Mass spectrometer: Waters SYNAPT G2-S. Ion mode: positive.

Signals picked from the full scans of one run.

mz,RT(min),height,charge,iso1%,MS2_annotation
479.224,7.02,1.3e4,-,-,
413.177,7.02,1.1e4,-,-,
203.179,7.02,9.5e3,-,-,
383.293,7.02,8.0e3,-,-,
413.266,7.02,7.7e3,1,26,
165.091,7.02,7.4e3,-,-,
305.173,7.02,5.9e3,-,-,
429.260,7.10,3.4e5,-,-,
353.247,7.10,3.4e5,1,22,C24H33O2+
371.258,7.10,1.2e5,1,24,
389.268,7.10,1.1e5,-,-,
335.237,7.10,5.0e4,-,-,
384.274,7.10,1.3e4,-,-,
325.162,7.10,1.2e4,-,-,
414.299,7.16,4.5e5,1,25,
472.302,7.16,1.6e5,-,-,
432.310,7.16,8.6e4,-,-,C26H42NO4+
339.268,7.16,1.8e4,1,23,
360.216,7.16,8.4e3,-,-,
321.257,7.16,7.4e3,-,-,
443.224,7.24,8.0e4,-,-,
342.263,7.24,3.7e4,1,22,
513.266,7.24,1.4e4,1,30,
459.194,7.24,5.7e3,-,-,
357.278,7.30,9.7e4,1,25,
591.312,7.30,8.2e4,1,29,
533.309,7.30,9.1e3,-,-,
515.299,7.30,8.4e3,-,-,
371.257,7.36,1.9e4,-,-,C24H35O3+
429.260,7.36,1.3e4,-,-,
469.239,7.36,5.9e3,1,26,
578.337,7.36,5.9e3,-,-,
419.203,7.44,1.1e4,-,-,
203.179,7.44,5.4e3,-,-,
416.315,7.50,4.2e4,-,-,C26H42NO3+
449.250,7.58,6.0e3,1,26,
615.349,7.72,6.6e3,-,-,
316.321,7.83,1.9e4,-,-,
337.104,8.04,8.7e3,-,-,
357.278,8.10,2.1e4,-,-,C24H37O2+
359.240,8.18,3.1e4,1,18,
365.135,8.65,4.3e4,1,21,
335.125,8.70,1.2e5,-,-,
351.099,8.70,3.9e4,-,-,
313.235,8.70,8.2e3,-,-,
301.141,8.84,2.0e4,-,-,
283.225,9.04,1.2e4,-,-,
327.251,9.04,6.1e3,-,-,
350.266,9.11,8.7e3,-,-,
341.266,9.37,4.5e4,1,17,
297.240,9.37,3.1e4,1,18,
385.291,9.37,2.6e4,-,-,
429.318,9.37,1.3e4,-,-,
311.256,9.51,5.8e4,1,17,
256.264,9.59,1.9e4,-,-,
355.282,9.59,1.8e4,1,22,
144.102,9.59,7.1e3,1,10,
399.308,9.65,1.1e4,1,20,
443.333,9.65,1.1e4,1,24,
487.359,9.65,5.7e3,-,-,
325.271,9.84,1.3e4,-,-,
170.097,9.84,6.7e3,-,-,
550.627,9.92,3.6e4,1,42,
369.297,9.98,9.0e3,1,25,
793.562,10.53,1.5e4,-,-,
749.536,10.53,5.7e3,-,-,
705.512,10.59,1.5e4,1,37,
721.485,10.59,6.8e3,-,-,
529.407,10.65,4.9e4,-,-,
413.266,10.65,3.6e4,1,26,
573.433,10.65,3.1e4,-,-,
485.381,10.65,2.9e4,-,-,
429.240,10.65,2.2e4,1,25,
441.354,10.65,1.7e4,-,-,
617.458,10.65,9.8e3,-,-,
397.328,10.73,5.3e3,-,-,
338.342,10.93,5.8e3,-,-,
229.141,11.67,5.4e3,-,-,
610.183,12.27,1.4e4,1,62,
217.105,12.53,6.5e3,1,13,
701.407,12.88,5.7e3,-,-,
173.079,12.94,7.9e3,-,-,
226.951,13.27,1.1e4,-,-,
242.926,13.27,1.1e4,1,5,
362.926,13.27,6.1e3,-,-,
378.900,13.27,5.8e3,-,-,
467.204,13.27,5.8e3,1,26,
158.964,13.27,5.7e3,-,-,
430.913,13.27,5.6e3,-,-,
124.087,13.35,3.7e4,-,-,
247.167,13.35,2.1e4,-,-,
118.087,13.35,1.5e4,-,-,
139.988,13.41,6.6e4,-,-,
141.984,13.41,2.5e4,-,-,
115.965,13.41,1.9e4,-,-,
113.964,13.68,1.9e4,1,4,
137.988,13.82,1.4e4,1,8,
